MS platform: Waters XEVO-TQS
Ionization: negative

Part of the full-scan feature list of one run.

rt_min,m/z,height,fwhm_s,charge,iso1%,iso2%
0.44,61.771,1.0e7,16,-,-,-
0.62,473.154,1.2e8,11,-,-,-
0.62,223.108,1.2e8,13,-,-,-
0.62,472.770,9.7e7,11,-,-,-
0.62,298.906,3.4e7,16,-,-,-
0.62,298.522,3.0e7,16,-,-,-
0.62,225.029,2.0e7,13,-,-,-
0.66,473.090,1.2e8,11,-,-,-
0.66,472.898,1.2e8,11,-,-,-
0.66,472.962,1.2e8,11,-,-,-
0.66,473.218,1.2e8,11,-,-,-
0.66,473.026,1.2e8,11,-,-,-
0.66,473.282,1.2e8,11,-,-,-
0.66,473.346,1.0e8,11,-,-,-
0.66,472.706,9.9e7,11,-,-,-
0.66,165.874,3.6e7,16,-,-,-
0.66,165.682,3.2e7,16,-,-,-
0.66,166.066,3.1e7,16,-,-,-
0.66,166.002,2.8e7,16,-,-,-
0.70,283.350,1.3e8,11,-,-,-
0.70,283.286,1.3e8,11,-,-,-
0.70,283.222,1.3e8,11,-,-,-
0.70,283.158,1.3e8,11,-,-,-
0.70,283.094,1.3e8,11,-,-,-
0.70,283.030,1.3e8,11,-,-,-
0.70,254.670,1.3e8,24,-,-,-
0.70,450.045,1.3e8,13,-,-,-
0.70,450.173,1.3e8,13,-,-,-
0.70,282.966,1.3e8,11,-,-,-
0.70,282.902,1.3e8,11,-,-,-
0.70,449.917,1.3e8,13,-,-,-
0.70,283.414,1.3e8,11,-,-,-
0.70,282.838,1.3e8,11,-,-,-
0.70,450.366,1.3e8,13,-,-,-
0.70,283.478,1.3e8,11,-,-,-
0.70,282.774,1.2e8,11,-,-,-
0.70,450.430,1.1e8,13,-,-,-
0.70,283.542,1.1e8,16,-,-,-
0.70,282.710,1.0e8,11,-,-,-
0.70,478.147,1.0e8,16,-,-,-
0.70,450.494,9.4e7,13,-,-,-
0.70,451.518,9.2e7,13,-,-,-
0.70,282.646,7.7e7,11,-,-,-
0.70,241.098,6.8e7,13,-,-,-
0.70,241.162,6.7e7,18,-,-,-
0.70,241.034,6.6e7,16,-,-,-
0.70,241.290,6.4e7,18,-,-,-
0.70,283.606,6.2e7,16,-,-,-
0.70,240.842,5.9e7,16,-,-,-
0.70,240.906,5.8e7,21,-,-,-
0.70,450.686,5.0e7,13,-,-,-
0.70,451.262,4.8e7,11,-,-,-
0.70,450.942,4.7e7,11,-,-,-
0.70,451.006,4.4e7,11,-,-,-
0.70,240.778,4.3e7,13,-,-,-
0.70,478.659,4.3e7,13,-,-,-
0.70,450.814,4.2e7,11,-,-,-
0.70,282.582,4.0e7,18,-,-,-
0.70,451.454,3.9e7,8,-,-,-
0.70,451.198,3.9e7,13,-,-,-
0.70,450.750,3.8e7,11,-,-,-
0.70,451.134,3.8e7,13,-,-,-
0.70,451.390,3.8e7,11,-,-,-
0.70,451.070,3.6e7,11,-,-,-
0.70,451.326,3.6e7,11,-,-,-
0.70,450.878,3.5e7,11,-,-,-
0.70,478.979,3.1e7,18,-,-,-
0.70,240.650,3.1e7,24,-,-,-
0.70,479.107,3.0e7,21,-,-,-
0.75,255.438,1.3e8,21,-,-,-
0.75,255.374,1.3e8,24,-,-,-
0.75,255.310,1.3e8,24,-,-,-
0.75,255.246,1.3e8,24,-,-,-
0.75,255.182,1.3e8,21,-,-,-
0.75,255.118,1.3e8,24,-,-,-
0.75,255.054,1.3e8,24,-,-,-
0.75,254.990,1.3e8,24,-,-,-
0.75,254.926,1.3e8,24,-,-,-
0.75,254.862,1.3e8,24,-,-,-
0.75,254.734,1.3e8,24,-,-,-
0.79,274.964,2.8e7,11,-,-,-
0.79,275.092,2.4e7,11,-,-,-
0.88,178.998,3.1e7,69,-,-,-
0.88,178.806,2.6e7,69,-,-,-
0.88,178.934,2.6e7,69,-,-,-
0.88,178.742,2.5e7,71,-,-,-
0.88,334.948,2.4e7,13,-,-,-
0.88,178.614,2.2e7,55,-,-,-
0.88,335.396,2.0e7,13,-,-,-
0.88,334.820,1.7e7,13,-,-,-
0.88,179.318,1.7e7,71,-,-,-
0.88,334.628,1.3e7,11,-,-,-
0.92,61.963,5.1e7,13,-,-,-
0.92,62.027,4.7e7,13,-,-,-
0.92,61.707,4.6e7,13,-,-,-
0.92,62.219,3.4e7,13,-,-,-
0.92,178.870,3.0e7,69,-,-,-
0.92,179.062,2.9e7,71,-,-,-
0.92,179.254,2.5e7,69,-,-,-
0.92,62.283,2.4e7,13,-,-,-
0.92,178.678,2.0e7,71,-,-,-
0.92,178.550,1.5e7,66,-,-,-
0.92,179.382,1.3e7,66,-,-,-
0.92,150.893,1.0e7,66,-,-,-
0.97,61.899,5.3e7,13,-,-,-
0.97,62.091,5.1e7,13,-,-,-
0.97,61.835,4.8e7,13,-,-,-
0.97,62.155,4.6e7,13,-,-,-
0.97,61.771,4.5e7,13,-,-,-
0.97,61.643,4.4e7,13,-,-,-
0.97,61.579,3.7e7,13,-,-,-
0.97,179.126,3.2e7,66,-,-,-
0.97,179.190,3.1e7,69,-,-,-
0.97,61.515,3.1e7,11,-,-,-
0.97,61.451,1.9e7,13,-,-,-
0.97,151.021,1.0e7,61,-,-,-
0.97,178.486,9.7e6,66,-,-,-
1.01,721.575,1.3e8,8,-,-,-
1.01,721.127,1.3e8,8,-,-,-
1.01,721.063,1.3e8,8,-,-,-
1.01,718.567,1.3e8,11,-,-,-
1.01,720.935,1.3e8,8,-,-,-
1.01,720.807,1.3e8,8,-,-,-
1.01,720.743,1.3e8,8,-,-,-
1.01,720.679,1.3e8,8,-,-,-
1.01,720.871,1.3e8,8,-,-,-
1.01,745.193,1.3e8,11,-,-,-
1.01,745.129,1.3e8,8,-,-,-
1.01,745.001,1.3e8,11,-,-,-
1.01,744.873,1.3e8,8,-,-,-
1.01,746.154,1.1e8,11,-,-,-
1.01,746.282,1.1e8,13,-,-,-
1.01,717.478,1.1e8,11,-,-,-
1.01,746.346,1.0e8,13,-,-,-
1.01,717.222,1.0e8,11,-,-,-
1.01,717.158,1.0e8,11,-,-,-
1.01,717.030,1.0e8,11,-,-,-
1.01,716.966,9.3e7,11,-,-,-
1.01,716.902,8.8e7,11,-,-,-
1.01,716.710,5.8e7,8,-,-,-
1.05,688.099,1.3e8,8,-,-,-
1.05,689.059,1.3e8,11,-,-,-
1.05,688.995,1.3e8,16,-,-,-
1.05,688.931,1.3e8,11,-,-,-
1.05,688.867,1.3e8,11,-,-,-
1.05,688.803,1.3e8,11,-,-,-
1.05,688.739,1.3e8,11,-,-,-
1.05,688.675,1.3e8,8,-,-,-
1.05,688.611,1.3e8,8,-,-,-
1.05,689.123,1.3e8,11,-,-,-
1.05,688.547,1.3e8,8,-,-,-
1.05,688.419,1.3e8,8,-,-,-
1.05,688.355,1.3e8,11,-,-,-
1.05,688.291,1.3e8,8,-,-,-
1.05,688.227,1.3e8,8,-,-,-
1.05,688.163,1.3e8,8,-,-,-
1.05,687.907,1.3e8,8,-,-,-
1.05,687.971,1.3e8,8,-,-,-
1.05,688.035,1.3e8,8,-,-,-
1.05,688.483,1.3e8,8,-,-,-
1.05,689.187,1.3e8,11,-,-,-
1.05,687.715,1.3e8,13,-,-,-
1.05,687.779,1.3e8,11,-,-,-
1.05,687.843,1.3e8,8,-,-,-
1.05,689.507,1.3e8,11,-,-,-
1.05,689.443,1.3e8,11,-,-,-
1.05,689.379,1.3e8,11,-,-,-
1.05,689.315,1.3e8,11,-,-,-
1.05,689.251,1.3e8,13,-,-,-
1.05,689.635,1.3e8,16,-,-,-
1.05,687.651,1.2e8,16,-,-,-
1.19,140.969,9.7e6,66,-,-,-
1.27,509.449,1.1e7,18,-,-,-
1.41,241.994,2.6e7,13,-,-,-
1.41,242.186,2.5e7,11,-,-,-
1.41,241.802,2.3e7,11,-,-,-
1.41,241.866,2.2e7,24,-,-,-
1.41,242.122,2.2e7,13,-,-,-
1.41,509.129,2.2e7,16,-,-,-
1.41,509.065,2.2e7,16,-,-,-
1.41,508.873,2.1e7,13,-,-,-
1.41,508.937,2.1e7,16,-,-,-
1.41,242.250,2.1e7,13,-,-,-
1.41,509.001,2.1e7,16,-,-,-
1.41,509.321,2.1e7,16,-,-,-
1.41,509.193,1.8e7,13,-,-,-
1.41,508.680,1.7e7,13,-,-,-
1.41,508.744,1.6e7,16,-,-,-
1.41,508.808,1.5e7,18,-,-,-
1.41,511.305,1.4e7,8,-,-,-
1.41,511.113,1.4e7,8,-,-,-
1.41,511.369,1.0e7,8,-,-,-
1.41,510.729,1.0e7,8,-,-,-
1.41,509.641,1.0e7,11,-,-,-
1.45,482.948,1.3e8,18,-,-,-
1.45,483.012,1.3e8,18,-,-,-
1.45,482.820,1.3e8,18,-,-,-
1.45,482.884,1.3e8,18,-,-,-
1.45,483.204,1.3e8,18,-,-,-
1.45,483.140,1.3e8,18,-,-,-
